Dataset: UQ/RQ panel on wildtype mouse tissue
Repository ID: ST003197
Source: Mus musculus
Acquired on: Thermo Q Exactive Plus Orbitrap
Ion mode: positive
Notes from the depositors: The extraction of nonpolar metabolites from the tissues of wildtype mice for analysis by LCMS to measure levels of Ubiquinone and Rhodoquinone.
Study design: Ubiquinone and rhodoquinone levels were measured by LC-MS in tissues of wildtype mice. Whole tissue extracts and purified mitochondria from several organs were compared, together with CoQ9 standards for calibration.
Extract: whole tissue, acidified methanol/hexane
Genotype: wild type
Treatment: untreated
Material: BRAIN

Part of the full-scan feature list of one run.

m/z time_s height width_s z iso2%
772.522 45 7.1e5 4 1 -
814.527 45 6.6e5 6 1 25
830.507 45 5.9e5 4 1 -
872.558 45 5.7e5 4 1 -
824.556 45 3.3e5 4 1 -
875.499 45 1.5e5 4 - -
797.547 45 1.1e5 2 - -
827.580 45 1.0e5 4 - -
844.484 45 1.8e5 2 1 -
774.522 46 1.6e5 4 - -
826.575 46 2.3e5 4 - -
822.542 46 2.1e5 4 - -
832.576 47 1.2e5 1 - -
748.551 49 9.8e4 7 - -
812.612 49 1.5e5 4 - -
774.604 50 1.2e5 4 - -
733.603 50 1.7e5 3 - -
832.595 51 1.3e5 6 - -
788.629 52 6.0e5 12 - -
874.788 53 6.6e5 1 1 -
872.772 53 4.3e5 1 - -
876.801 53 4.2e5 1 - -
900.804 53 3.6e5 1 1 -
848.770 53 3.2e5 1 1 -
898.787 53 2.9e5 1 1 -
846.759 53 2.3e5 1 1 -
870.758 53 1.6e5 1 1 -
896.770 53 1.6e5 1 1 -
824.604 53 1.0e5 1 1 -
603.534 53 8.3e5 6 1 -
601.520 53 7.5e5 3 1 -
643.357 53 6.3e5 1 1 -
680.481 53 3.8e5 1 1 9
855.742 53 3.3e5 5 1 -
857.759 53 3.3e5 3 1 -
883.773 53 2.3e5 4 1 -
881.760 53 2.3e5 4 1 -
881.610 53 1.2e5 1 - -
879.743 53 1.2e5 4 1 -
853.728 53 1.2e5 4 1 -
